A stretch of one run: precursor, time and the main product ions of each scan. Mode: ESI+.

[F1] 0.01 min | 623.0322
(623.0313 1.000)
(540.0026 0.823)
(477.9841 0.331)
(558.0134 0.313)
(475.9878 0.170)
(393.9602 0.168)
(455.9807 0.143)
(413.9671 0.131)
(415.9628 0.115)
(541.0065 0.088)
(331.9387 0.076)
(351.9478 0.064)
(457.9774 0.050)
(289.9250 0.050)
(291.9198 0.041)
(478.9839 0.040)

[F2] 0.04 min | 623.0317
(623.0320 1.000)
(540.0018 0.885)
(477.9839 0.353)
(558.0136 0.320)
(393.9603 0.179)
(475.9887 0.178)
(455.9806 0.162)
(415.9630 0.135)
(413.9675 0.130)
(331.9385 0.092)
(351.9472 0.091)
(541.0037 0.090)
(289.9268 0.055)
(457.9769 0.046)
(291.9214 0.040)

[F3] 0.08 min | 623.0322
(623.0320 1.000)
(540.0029 0.812)
(558.0143 0.295)
(477.9832 0.294)
(475.9868 0.166)
(455.9810 0.134)
(393.9598 0.132)
(413.9673 0.109)
(415.9626 0.107)
(541.0062 0.087)
(331.9396 0.068)
(457.9749 0.054)
(351.9471 0.050)
(289.9267 0.037)

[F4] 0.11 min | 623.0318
(623.0317 1.000)
(540.0023 0.839)
(477.9836 0.337)
(558.0140 0.290)
(393.9595 0.183)
(475.9878 0.171)
(455.9789 0.163)
(415.9637 0.132)
(413.9681 0.122)
(331.9385 0.091)
(541.0032 0.085)
(351.9457 0.066)
(289.9245 0.058)
(457.9769 0.049)
(290.9095 0.041)
(353.9413 0.040)
(373.9526 0.037)
(478.9844 0.037)

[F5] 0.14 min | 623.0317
(623.0328 1.000)
(540.0030 0.780)
(477.9837 0.294)
(558.0148 0.292)
(475.9870 0.177)
(393.9594 0.164)
(455.9791 0.135)
(541.0054 0.097)
(415.9630 0.097)
(413.9690 0.093)
(331.9405 0.078)
(351.9480 0.066)
(457.9761 0.046)
(353.9411 0.044)
(289.9269 0.042)
(291.9205 0.040)

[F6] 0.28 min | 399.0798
(219.0014 1.000)
(132.9496 0.904)
(218.9413 0.366)
(164.8985 0.329)
(136.9028 0.217)
(180.8744 0.199)
(219.0479 0.173)
(220.9792 0.143)
(134.9668 0.138)
(160.0019 0.124)
(176.0355 0.124)
(196.8508 0.110)
(229.9545 0.109)
(131.9664 0.106)
(176.9943 0.094)
(220.0082 0.086)
(130.9688 0.084)
(162.0162 0.084)

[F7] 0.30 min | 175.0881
(70.0136 1.000)
(130.0589 0.309)
(175.0903 0.105)
(116.0285 0.105)
(158.0571 0.051)
(98.0160 0.043)
(70.9979 0.032)
(112.0454 0.031)

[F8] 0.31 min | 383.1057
(203.0258 1.000)
(204.0341 0.135)
(110.0286 0.115)
(202.9651 0.106)
(130.9678 0.059)
(158.9680 0.050)
(129.0625 0.041)
(84.0318 0.036)
(136.0378 0.031)
(297.1241 0.031)

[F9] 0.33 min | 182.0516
(91.0077 1.000)
(136.0387 0.695)
(119.0091 0.545)
(123.0045 0.486)
(95.0036 0.396)
(107.0062 0.212)
(118.0251 0.083)
(92.0115 0.072)
(147.0091 0.067)
(109.0211 0.051)
(120.0131 0.043)
(103.0105 0.043)
(137.0414 0.039)
(124.0078 0.034)

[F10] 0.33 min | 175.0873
(70.0134 1.000)
(72.0293 0.282)
(130.0592 0.235)
(175.0880 0.154)
(116.0287 0.101)
(98.9299 0.090)
(112.0332 0.062)
(158.0617 0.061)
(83.9972 0.058)
(98.0179 0.045)
(84.0314 0.041)
(116.9434 0.035)
(129.0637 0.033)
(158.0393 0.031)
(70.9967 0.030)

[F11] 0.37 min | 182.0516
(91.0080 1.000)
(119.0084 0.630)
(136.0387 0.577)
(123.0043 0.493)
(95.0032 0.347)
(107.0064 0.183)
(118.0242 0.082)
(147.0095 0.071)
(109.0233 0.059)
(103.0103 0.057)
(137.0407 0.056)
(105.0019 0.052)
(92.0107 0.044)
(117.0164 0.044)
(120.0138 0.036)

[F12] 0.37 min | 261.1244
(86.0488 1.000)
(132.0639 0.636)
(84.0324 0.230)
(130.0116 0.213)
(83.9960 0.098)
(148.0257 0.094)
(87.0521 0.039)
(147.0409 0.036)
(102.0105 0.033)
(98.9305 0.033)

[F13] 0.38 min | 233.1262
(86.0486 1.000)
(150.9337 0.205)
(152.0363 0.148)
(72.0298 0.131)
(127.0482 0.118)
(84.0325 0.113)
(188.0982 0.098)
(109.9821 0.095)
(132.9201 0.095)
(83.9952 0.094)
(87.0522 0.085)
(69.0177 0.078)
(99.0467 0.073)
(74.0076 0.069)
(110.0293 0.060)
(130.0150 0.058)
(102.0106 0.058)
(120.0275 0.051)

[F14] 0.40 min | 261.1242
(86.0486 1.000)
(132.0640 0.366)
(84.0325 0.238)
(130.0113 0.229)
(148.0259 0.169)
(83.9964 0.155)
(98.9308 0.091)
(102.0111 0.075)
(147.0418 0.050)
(116.9434 0.048)
(130.0471 0.042)
(87.0523 0.041)

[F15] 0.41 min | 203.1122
(86.0493 1.000)
(84.0331 0.210)
(130.0266 0.107)
(87.0522 0.104)
(70.0127 0.092)
(83.9970 0.070)
(98.9293 0.059)
(69.0196 0.051)
(72.0291 0.049)
(102.9221 0.045)
(103.0113 0.045)
(138.9832 0.037)
(122.9651 0.034)
(84.9806 0.033)
(175.0913 0.033)
(116.9467 0.032)
(118.9799 0.032)
(134.9605 0.032)

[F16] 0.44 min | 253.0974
(120.0405 1.000)
(136.0383 0.390)
(103.0106 0.171)
(165.0220 0.105)
(123.0045 0.079)
(121.0435 0.072)
(119.0085 0.062)
(91.0078 0.054)
(195.0868 0.049)
(182.0518 0.043)
(147.0091 0.039)
(84.0319 0.035)

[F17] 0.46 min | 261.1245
(86.0491 1.000)
(98.9306 0.721)
(84.0326 0.666)
(116.9451 0.401)
(130.0117 0.344)
(83.9960 0.291)
(148.0254 0.268)
(134.9596 0.237)
(110.0275 0.110)
(152.9714 0.100)
(129.0634 0.096)
(102.0111 0.087)
(147.0771 0.078)
(194.9904 0.063)
(147.0390 0.061)
(176.9776 0.060)
(91.0076 0.058)
(69.0182 0.054)

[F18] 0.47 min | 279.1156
(120.0408 1.000)
(70.0134 0.410)
(98.9304 0.232)
(134.9595 0.110)
(103.0110 0.103)
(116.9448 0.096)
(83.9962 0.095)
(136.0372 0.085)
(86.0487 0.067)
(84.0334 0.065)
(129.0659 0.050)
(104.0101 0.049)
(152.9719 0.046)
(121.0423 0.042)
(165.0221 0.040)
(158.9632 0.038)
(110.0288 0.038)
(71.0175 0.037)

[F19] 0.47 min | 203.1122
(86.0486 1.000)
(84.0328 0.137)
(180.9982 0.120)
(132.0616 0.090)
(98.9303 0.087)
(72.0280 0.085)
(83.9972 0.082)
(98.0140 0.063)
(118.9786 0.061)
(70.0133 0.060)
(134.9597 0.057)
(69.0185 0.054)
(162.9841 0.050)
(102.9213 0.050)
(99.9357 0.048)
(110.0289 0.046)
(100.9653 0.043)
(142.9580 0.043)

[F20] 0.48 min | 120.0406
(103.0107 1.000)
(91.0085 0.481)
(105.0023 0.222)
(76.9893 0.120)
(120.0422 0.108)
(95.0040 0.102)
(104.0146 0.100)
(80.9856 0.077)
(118.0250 0.063)
(92.0111 0.047)
(102.0028 0.047)
(117.0152 0.034)

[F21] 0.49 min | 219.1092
(86.0489 1.000)
(132.0641 0.363)
(98.9304 0.276)
(116.9446 0.170)
(72.0295 0.125)
(173.0977 0.117)
(134.9596 0.099)
(59.9894 0.072)
(128.0683 0.062)
(84.0325 0.043)
(87.0528 0.041)
(126.0530 0.041)
(152.9732 0.031)

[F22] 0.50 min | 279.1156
(120.0406 1.000)
(70.0135 0.364)
(98.9304 0.241)
(103.0104 0.122)
(116.9450 0.114)
(136.0386 0.096)
(134.9602 0.086)
(165.0226 0.079)
(121.0425 0.073)
(86.0481 0.057)
(158.9626 0.049)
(123.0052 0.046)
(72.0300 0.043)
(83.9962 0.032)
(87.0536 0.031)
(194.9924 0.030)

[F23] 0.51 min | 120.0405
(103.0109 1.000)
(91.0079 0.457)
(105.0014 0.329)
(120.0412 0.193)
(76.9885 0.177)
(104.0142 0.124)
(102.0021 0.121)
(118.0238 0.105)
(95.0045 0.081)
(92.0123 0.049)
(77.9956 0.042)
(80.9836 0.037)
(79.9984 0.034)
(64.9856 0.031)

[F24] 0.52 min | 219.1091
(86.0487 1.000)
(132.0634 0.416)
(98.9304 0.344)
(116.9451 0.177)
(173.0978 0.115)
(134.9588 0.112)
(72.0295 0.110)
(128.0688 0.083)
(59.9906 0.076)
(152.9723 0.057)
(87.0519 0.046)
(130.0276 0.042)
(158.0263 0.031)
(84.0343 0.031)

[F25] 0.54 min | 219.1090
(86.0488 1.000)
(132.0639 0.386)
(98.9307 0.346)
(116.9451 0.198)
(134.9591 0.135)
(59.9901 0.130)
(152.9728 0.082)
(72.0292 0.072)
(173.0974 0.068)
(87.0527 0.067)
(128.0676 0.064)
(133.0695 0.034)

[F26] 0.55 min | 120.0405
(103.0104 1.000)
(91.0083 0.601)
(76.9877 0.208)
(105.0012 0.188)
(102.0028 0.145)
(120.0396 0.081)
(118.0241 0.076)
(92.0084 0.062)
(79.9986 0.053)
(95.0052 0.053)

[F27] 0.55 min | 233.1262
(86.0488 1.000)
(74.0092 0.801)
(132.0631 0.250)
(150.9342 0.216)
(132.9200 0.174)
(187.1157 0.123)
(83.9972 0.089)
(110.0309 0.081)
(142.0864 0.070)
(84.0324 0.065)
(148.9352 0.065)
(98.9308 0.062)
(69.0195 0.051)
(168.9470 0.049)
(129.0636 0.042)
(143.0826 0.040)
(90.9005 0.038)
(110.0532 0.032)

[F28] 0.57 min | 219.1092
(86.0489 1.000)
(98.9307 0.701)
(116.9446 0.325)
(132.0645 0.282)
(134.9593 0.250)
(72.0293 0.117)
(173.0988 0.107)
(59.9904 0.099)
(152.9731 0.090)
(110.0286 0.054)
(132.0074 0.051)
(128.0694 0.049)
(84.0322 0.034)

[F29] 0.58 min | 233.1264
(86.0488 1.000)
(74.0092 0.896)
(132.0637 0.419)
(132.9199 0.259)
(150.9340 0.212)
(142.0867 0.176)
(187.1151 0.163)
(169.1034 0.116)
(83.9963 0.094)
(148.9382 0.080)
(84.0336 0.069)
(168.9461 0.066)
(101.0273 0.059)
(110.0302 0.055)
(87.0538 0.052)
(141.1027 0.050)
(126.0896 0.045)
(70.0139 0.044)

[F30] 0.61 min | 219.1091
(86.0487 1.000)
(98.9307 0.700)
(116.9454 0.390)
(132.0635 0.297)
(134.9591 0.284)
(152.9729 0.156)
(173.0987 0.099)
(72.0287 0.083)
(84.0332 0.068)
(128.0690 0.054)
(59.9914 0.050)
(126.0509 0.043)
(87.0526 0.042)
(110.0282 0.039)
(151.9336 0.038)
(74.0099 0.037)
(150.9327 0.036)
(70.0131 0.036)

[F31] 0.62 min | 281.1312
(136.0384 1.000)
(119.0085 0.185)
(91.0077 0.166)
(98.9304 0.099)
(120.0404 0.089)
(72.0298 0.086)
(137.0416 0.084)
(132.0629 0.059)
(165.0222 0.056)
(116.9451 0.044)
(123.0034 0.032)
(70.0134 0.030)

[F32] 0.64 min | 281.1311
(136.0387 1.000)
(119.0085 0.201)
(91.0076 0.162)
(98.9308 0.095)
(72.0293 0.081)
(120.0414 0.067)
(137.0413 0.061)
(116.9463 0.042)
(132.0630 0.039)
(70.0132 0.037)
(165.0214 0.035)
(86.0485 0.032)

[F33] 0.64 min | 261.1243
(83.9962 1.000)
(86.0487 0.735)
(132.0633 0.405)
(98.9305 0.340)
(197.1013 0.263)
(102.0113 0.247)
(116.9449 0.185)
(134.9592 0.141)
(130.0110 0.073)
(152.9725 0.065)
(87.0521 0.062)
(143.0819 0.055)
(84.0318 0.050)
(84.9988 0.049)
(243.1122 0.047)
(133.0680 0.044)
(110.0282 0.038)
(129.0266 0.030)

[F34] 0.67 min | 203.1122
(86.0488 1.000)
(132.0642 0.464)
(98.9331 0.146)
(162.9851 0.134)
(84.0336 0.130)
(180.9999 0.125)
(134.9586 0.105)
(100.9646 0.098)
(116.9445 0.092)
(120.9669 0.088)
(87.0510 0.078)
(144.9715 0.071)
(160.9705 0.065)
(99.9341 0.059)
(118.9363 0.056)
(100.9341 0.052)
(118.9791 0.052)
(150.9220 0.052)

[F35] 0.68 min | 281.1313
(136.0384 1.000)
(119.0087 0.194)
(91.0081 0.174)
(137.0415 0.076)
(98.9309 0.066)
(120.0407 0.045)
(72.0293 0.043)
(116.9451 0.043)

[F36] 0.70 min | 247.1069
(86.0485 1.000)
(141.0669 0.491)
(113.0666 0.359)
(132.0644 0.342)
(109.9819 0.338)
(87.9923 0.197)
(73.9730 0.195)
(166.0547 0.179)
(201.0959 0.124)
(155.0847 0.102)
(156.0697 0.087)
(97.9776 0.086)
(104.0093 0.084)
(70.0139 0.079)
(84.0317 0.068)
(72.0300 0.063)
(123.9995 0.057)
(116.0299 0.053)

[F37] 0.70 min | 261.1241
(83.9963 1.000)
(86.0490 0.797)
(98.9313 0.440)
(132.0634 0.379)
(102.0107 0.299)
(116.9453 0.272)
(197.1009 0.250)
(134.9591 0.148)
(130.0114 0.125)
(152.9716 0.091)
(84.0341 0.065)
(243.1141 0.052)
(85.0010 0.048)
(152.0745 0.047)
(176.9777 0.038)
(143.0822 0.034)
(129.0272 0.032)
(87.0510 0.031)

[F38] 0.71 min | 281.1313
(136.0384 1.000)
(119.0094 0.194)
(91.0077 0.177)
(98.9306 0.082)
(137.0424 0.068)
(120.0405 0.066)
(116.9446 0.055)
(116.0286 0.035)
(200.0431 0.033)
(134.9588 0.032)

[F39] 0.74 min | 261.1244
(83.9962 1.000)
(98.9308 0.922)
(86.0490 0.776)
(116.9455 0.638)
(132.0641 0.376)
(134.9601 0.284)
(102.0106 0.262)
(152.9736 0.228)
(197.1004 0.216)
(130.0124 0.201)
(84.0328 0.146)
(148.0252 0.089)
(84.9995 0.086)
(143.0812 0.084)
(194.9878 0.079)
(176.9761 0.077)
(147.0414 0.069)
(110.0293 0.069)

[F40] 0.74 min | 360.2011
(86.0487 1.000)
(185.1358 0.563)
(148.0254 0.364)
(247.1082 0.238)
(72.0288 0.194)
(163.0441 0.113)
(130.0115 0.108)
(185.0259 0.089)
(104.9911 0.087)
(70.0131 0.080)
(136.0374 0.079)
(261.1243 0.067)
(186.1390 0.067)
(213.1320 0.065)
(183.0840 0.058)
(183.1214 0.056)
(102.0106 0.053)
(215.1133 0.049)

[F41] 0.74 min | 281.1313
(136.0385 1.000)
(91.0076 0.179)
(98.9307 0.163)
(119.0090 0.137)
(120.0403 0.132)
(137.0417 0.093)
(116.9449 0.088)
(200.0439 0.066)
(116.0293 0.061)
(134.9583 0.056)
(175.0565 0.052)
(70.0119 0.044)
(118.0254 0.042)
(172.0444 0.040)
(72.0296 0.038)
(103.0113 0.031)

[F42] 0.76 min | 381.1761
(114.0498 1.000)
(128.0683 0.827)
(261.1243 0.356)
(219.1099 0.264)
(216.0976 0.247)
(230.1150 0.184)
(86.0490 0.157)
(297.1268 0.146)
(116.0296 0.143)
(215.1145 0.142)
(129.0716 0.101)
(150.0250 0.100)
(148.0248 0.090)
(198.0857 0.088)
(156.0326 0.083)
(84.9798 0.083)
(150.0562 0.081)
(72.0293 0.078)

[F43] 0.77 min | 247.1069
(86.0494 1.000)
(141.0673 0.528)
(113.0658 0.377)
(132.0638 0.256)
(109.9816 0.241)
(201.0963 0.169)
(166.0525 0.164)
(70.0140 0.146)
(73.9740 0.133)
(84.0321 0.128)
(72.0292 0.127)
(83.9972 0.115)
(104.0085 0.106)
(116.0285 0.081)
(87.0529 0.072)
(124.0003 0.069)
(155.0823 0.067)
(69.9773 0.066)

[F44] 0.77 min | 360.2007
(86.0487 1.000)
(185.1357 0.528)
(148.0257 0.414)
(72.0295 0.236)
(247.1067 0.207)
(130.0118 0.157)
(163.0429 0.112)
(213.1342 0.103)
(104.9899 0.097)
(183.1198 0.093)
(83.9979 0.070)
(261.1238 0.069)
(70.0135 0.055)
(186.1404 0.053)
(183.0853 0.052)
(187.1161 0.052)
(102.0109 0.052)
(87.0532 0.051)

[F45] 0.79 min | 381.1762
(128.0685 1.000)
(114.0499 0.521)
(261.1247 0.265)
(230.1158 0.213)
(86.0487 0.182)
(216.0974 0.165)
(219.1091 0.150)
(297.1280 0.125)
(129.0719 0.098)
(156.0319 0.087)
(212.1021 0.074)
(162.0434 0.059)
(150.0569 0.055)
(215.1141 0.054)
(116.0296 0.052)
(198.0845 0.051)
(84.9803 0.049)
(115.0535 0.048)

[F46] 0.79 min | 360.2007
(86.0489 1.000)
(185.1358 0.510)
(148.0253 0.290)
(72.0294 0.165)
(247.1098 0.136)
(130.0109 0.108)
(163.0424 0.083)
(186.1368 0.067)
(213.1357 0.065)
(104.9910 0.062)
(136.0395 0.057)
(187.1149 0.054)
(183.0829 0.049)
(261.1242 0.047)
(87.0529 0.042)
(87.9927 0.035)
(201.0950 0.035)
(69.0169 0.033)

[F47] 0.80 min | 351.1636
(114.0503 1.000)
(231.1124 0.323)
(216.0991 0.261)
(267.1143 0.233)
(189.0946 0.231)
(86.0127 0.229)
(118.0456 0.202)
(188.0625 0.180)
(150.0571 0.138)
(198.0849 0.138)
(221.1025 0.115)
(72.0294 0.110)
(132.0278 0.094)
(185.0998 0.091)
(86.0475 0.085)
(170.0501 0.085)
(122.0192 0.080)
(136.0384 0.070)

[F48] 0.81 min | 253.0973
(120.0404 1.000)
(136.0389 0.165)
(166.0552 0.115)
(121.0437 0.095)
(150.9344 0.084)
(132.9212 0.063)
(84.0332 0.060)
(119.0093 0.037)
(138.0205 0.031)

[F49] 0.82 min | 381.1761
(128.0684 1.000)
(114.0498 0.511)
(261.1240 0.227)
(230.1158 0.217)
(216.0977 0.204)
(86.0487 0.161)
(297.1275 0.133)
(219.1085 0.118)
(129.0714 0.082)
(162.0430 0.070)
(212.1024 0.069)
(148.0248 0.068)
(215.1132 0.066)
(156.0324 0.063)
(164.0756 0.061)
(150.0564 0.047)
(115.0540 0.045)
(120.0407 0.044)

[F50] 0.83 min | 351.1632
(114.0498 1.000)
(216.0982 0.275)
(231.1109 0.226)
(267.1154 0.190)
(86.0128 0.185)
(120.0409 0.126)
(150.0566 0.119)
(118.0462 0.118)
(84.9805 0.115)
(72.0296 0.100)
(198.0827 0.090)
(188.0615 0.088)
(185.0998 0.082)
(222.0148 0.077)
(189.0945 0.075)
(136.0366 0.060)
(122.0208 0.059)
(84.0320 0.056)

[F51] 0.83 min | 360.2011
(86.0486 1.000)
(185.1358 0.546)
(148.0253 0.341)
(163.0419 0.177)
(247.1087 0.161)
(72.0288 0.133)
(130.0120 0.113)
(136.0399 0.109)
(104.9910 0.085)
(185.0279 0.085)
(261.1233 0.075)
(183.0835 0.075)
(185.0658 0.066)
(132.0623 0.065)
(84.0321 0.065)
(187.1153 0.064)
(143.0797 0.058)
(87.9914 0.050)

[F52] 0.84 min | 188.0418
(118.0246 1.000)
(143.0370 0.803)
(115.0131 0.299)
(146.0256 0.297)
(144.0438 0.277)
(142.0291 0.263)
(117.0168 0.179)
(91.0074 0.167)
(86.0491 0.105)
(170.0282 0.081)
(116.0206 0.072)
(119.0276 0.060)
(155.0256 0.060)
(138.9835 0.041)
(120.9667 0.034)

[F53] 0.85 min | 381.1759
(128.0683 1.000)
(114.0497 0.474)
(230.1157 0.222)
(261.1246 0.203)
(86.0487 0.200)
(216.0978 0.185)
(297.1285 0.135)
(219.1101 0.098)
(129.0713 0.074)
(146.0269 0.062)
(164.0748 0.059)
(148.0253 0.054)
(115.0538 0.053)
(150.0564 0.050)
(156.0327 0.048)
(212.1027 0.047)
(162.0443 0.044)
(84.9813 0.043)

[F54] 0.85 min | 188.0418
(118.0243 1.000)
(143.0369 0.887)
(115.0127 0.511)
(144.0437 0.331)
(142.0287 0.306)
(146.0245 0.286)
(117.0167 0.231)
(91.0076 0.179)
(86.0495 0.141)
(119.0277 0.104)
(116.0191 0.084)
(138.9816 0.072)
(145.0480 0.066)
(170.0300 0.062)
(147.0309 0.039)
(103.0090 0.037)
(140.0133 0.036)
(120.9696 0.032)

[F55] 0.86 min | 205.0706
(146.0250 1.000)
(118.0244 0.971)
(143.0368 0.537)
(144.0442 0.491)
(132.0426 0.326)
(142.0294 0.248)
(115.0129 0.233)
(130.0272 0.220)
(170.0283 0.205)
(159.0580 0.170)
(188.0412 0.164)
(117.0190 0.121)
(91.0078 0.103)
(119.0278 0.087)
(147.0284 0.071)
(116.0175 0.042)
(145.0489 0.035)
(133.0470 0.033)

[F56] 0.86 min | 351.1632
(114.0502 1.000)
(216.0990 0.327)
(86.0490 0.216)
(267.1147 0.202)
(231.1120 0.201)
(189.0949 0.179)
(150.0574 0.127)
(120.0402 0.120)
(222.0143 0.111)
(188.0631 0.096)
(72.0303 0.088)
(118.0473 0.086)
(156.0329 0.082)
(84.9812 0.077)
(136.0381 0.072)
(185.1006 0.072)
(129.0655 0.071)
(132.0268 0.068)

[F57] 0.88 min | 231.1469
(86.0485 1.000)
(72.0293 0.958)
(70.0132 0.729)
(83.9968 0.245)
(132.0644 0.126)
(69.0171 0.086)
(132.9192 0.068)
(150.9348 0.065)
(73.0337 0.056)
(229.1333 0.047)
(183.0820 0.045)
(71.0167 0.044)
(116.0306 0.043)
(87.0507 0.035)
(74.0102 0.032)

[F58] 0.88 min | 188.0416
(118.0244 1.000)
(143.0372 0.726)
(115.0129 0.381)
(146.0248 0.319)
(142.0283 0.219)
(144.0452 0.201)
(91.0082 0.166)
(117.0200 0.130)
(86.0484 0.110)
(170.0290 0.094)
(119.0287 0.075)
(147.0283 0.068)
(116.0184 0.061)
(120.9692 0.060)
(138.9803 0.056)
(127.0124 0.045)
(140.9790 0.033)

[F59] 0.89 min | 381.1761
(128.0681 1.000)
(114.0495 0.471)
(230.1151 0.255)
(86.0480 0.230)
(261.1234 0.224)
(216.0996 0.168)
(146.0286 0.155)
(297.1280 0.141)
(129.0711 0.093)
(120.0399 0.091)
(219.1096 0.083)
(156.0301 0.073)
(136.0386 0.064)
(72.0297 0.064)
(164.0751 0.063)
(115.0529 0.061)
(215.1154 0.061)
(231.1172 0.060)

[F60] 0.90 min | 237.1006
(120.0405 1.000)
(98.9301 0.146)
(166.0533 0.138)
(103.0103 0.104)
(121.0441 0.077)
(116.9448 0.062)
(150.9347 0.056)
(132.9206 0.055)
(134.9593 0.054)
(131.0100 0.032)

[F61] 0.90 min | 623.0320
(623.0312 1.000)
(540.0025 0.803)
(477.9823 0.288)
(558.0134 0.275)
(393.9611 0.156)
(475.9880 0.152)
(455.9818 0.132)
(413.9665 0.121)
(415.9626 0.114)
(541.0044 0.091)
(331.9393 0.062)
(289.9241 0.059)
(351.9462 0.054)
(457.9767 0.046)
(559.0191 0.040)

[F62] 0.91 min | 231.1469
(86.0488 1.000)
(72.0292 0.818)
(70.0137 0.524)
(83.9961 0.215)
(132.0628 0.111)
(150.9338 0.061)
(87.0527 0.053)
(118.0450 0.052)
(69.0183 0.035)
(84.0346 0.031)
(116.0281 0.031)

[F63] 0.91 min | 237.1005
(120.0407 1.000)
(98.9306 0.128)
(166.0549 0.127)
(121.0446 0.083)
(103.0119 0.081)
(116.9452 0.067)
(150.9343 0.064)
(134.9587 0.056)
(132.9207 0.038)
(194.9739 0.034)
(131.0105 0.033)

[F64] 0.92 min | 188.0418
(143.0367 1.000)
(118.0243 0.970)
(86.0492 0.452)
(146.0258 0.452)
(115.0123 0.350)
(144.0432 0.320)
(142.0296 0.302)
(91.0069 0.187)
(120.9671 0.146)
(117.0207 0.133)
(138.9811 0.119)
(119.0303 0.100)
(170.0281 0.095)
(144.9716 0.077)
(122.9638 0.064)
(116.0167 0.060)
(162.9885 0.055)
(145.0480 0.054)

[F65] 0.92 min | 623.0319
(623.0318 1.000)
(540.0022 0.880)
(477.9830 0.329)
(558.0128 0.313)
(475.9867 0.170)
(393.9606 0.156)
(455.9784 0.145)
(413.9680 0.101)
(415.9641 0.090)
(541.0029 0.078)
(331.9383 0.066)
(351.9476 0.060)
(289.9248 0.057)
(457.9792 0.050)
(333.9336 0.046)

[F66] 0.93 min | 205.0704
(118.0242 1.000)
(146.0245 0.948)
(143.0371 0.565)
(144.0447 0.440)
(142.0291 0.404)
(132.0435 0.372)
(170.0284 0.271)
(130.0267 0.256)
(159.0585 0.236)
(115.0130 0.208)
(117.0183 0.173)
(188.0409 0.143)
(91.0084 0.132)
(162.9846 0.085)
(86.0483 0.081)
(147.0287 0.079)
(180.9997 0.061)
(119.0273 0.055)

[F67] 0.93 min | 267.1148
(120.0400 1.000)
(166.0550 0.126)
(74.0092 0.106)
(121.0443 0.086)
(103.0091 0.065)
(162.9854 0.058)
(131.0118 0.043)
(84.0323 0.041)
(110.0321 0.036)
(146.0240 0.032)
(158.0605 0.031)

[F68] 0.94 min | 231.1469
(86.0489 1.000)
(72.0296 0.722)
(70.0130 0.471)
(83.9960 0.172)
(132.0647 0.103)
(87.0518 0.071)
(73.0328 0.058)
(116.0290 0.054)
(118.0451 0.053)
(183.0826 0.053)
(69.0176 0.038)
(71.0156 0.037)
(229.1299 0.034)
(132.9201 0.031)
(150.9326 0.030)

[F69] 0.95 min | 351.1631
(128.0679 1.000)
(222.0152 0.300)
(86.0481 0.232)
(114.0494 0.191)
(120.0405 0.179)
(230.1156 0.171)
(231.1113 0.154)
(173.0971 0.142)
(189.0953 0.142)
(216.0971 0.109)
(129.0684 0.094)
(178.0213 0.091)
(267.1148 0.071)
(185.1003 0.070)
(84.9808 0.065)
(138.0180 0.059)
(136.0372 0.046)
(100.0675 0.042)

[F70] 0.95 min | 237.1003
(120.0404 1.000)
(98.9300 0.297)
(116.9452 0.227)
(134.9591 0.121)
(150.9343 0.118)
(103.0100 0.066)
(132.9209 0.059)
(166.0565 0.053)
(121.0442 0.052)
(149.0244 0.047)
(176.9574 0.040)
(152.9744 0.037)

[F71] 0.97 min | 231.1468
(86.0487 1.000)
(70.0131 0.415)
(72.0294 0.399)
(83.9962 0.204)
(150.9341 0.063)
(132.0647 0.060)
(118.0454 0.050)
(71.0164 0.044)
(132.9202 0.039)
(73.0337 0.038)
(87.0508 0.038)
(183.0830 0.037)
(116.0298 0.033)
(138.0529 0.031)

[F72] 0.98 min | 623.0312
(623.0322 1.000)
(540.0028 0.772)
(477.9826 0.281)
(558.0129 0.250)
(393.9601 0.140)
(475.9877 0.129)
(455.9799 0.127)
(413.9694 0.109)
(415.9627 0.106)
(541.0051 0.062)
(331.9386 0.061)
(351.9464 0.047)
(457.9761 0.041)

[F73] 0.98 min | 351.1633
(173.0974 1.000)
(128.0683 0.829)
(222.0143 0.155)
(230.1146 0.146)
(174.1003 0.138)
(231.1109 0.134)
(120.0399 0.113)
(86.0492 0.112)
(101.0272 0.105)
(72.0300 0.102)
(150.0228 0.089)
(114.0507 0.089)
(129.0668 0.085)
(189.0938 0.084)
(267.1156 0.084)
(74.0093 0.062)
(83.9968 0.059)
(138.0193 0.057)

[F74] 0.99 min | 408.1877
(229.0959 1.000)
(166.0543 0.976)
(212.0672 0.961)
(183.0824 0.906)
(128.0679 0.801)
(141.0656 0.772)
(187.0791 0.437)
(136.0371 0.405)
(126.0161 0.382)
(120.0405 0.358)
(132.0658 0.333)
(225.0993 0.265)
(86.0484 0.240)
(155.0835 0.237)
(271.1096 0.231)
(144.0296 0.214)
(325.1246 0.197)
(213.0708 0.196)

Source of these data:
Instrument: impact HD
Study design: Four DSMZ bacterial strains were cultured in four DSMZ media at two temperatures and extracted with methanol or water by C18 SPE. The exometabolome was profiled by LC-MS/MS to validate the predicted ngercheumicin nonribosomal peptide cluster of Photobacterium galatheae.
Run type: medium control
Medium: DSMZ medium 830
Setting: growth temperature 28 C
Extract: water
Project: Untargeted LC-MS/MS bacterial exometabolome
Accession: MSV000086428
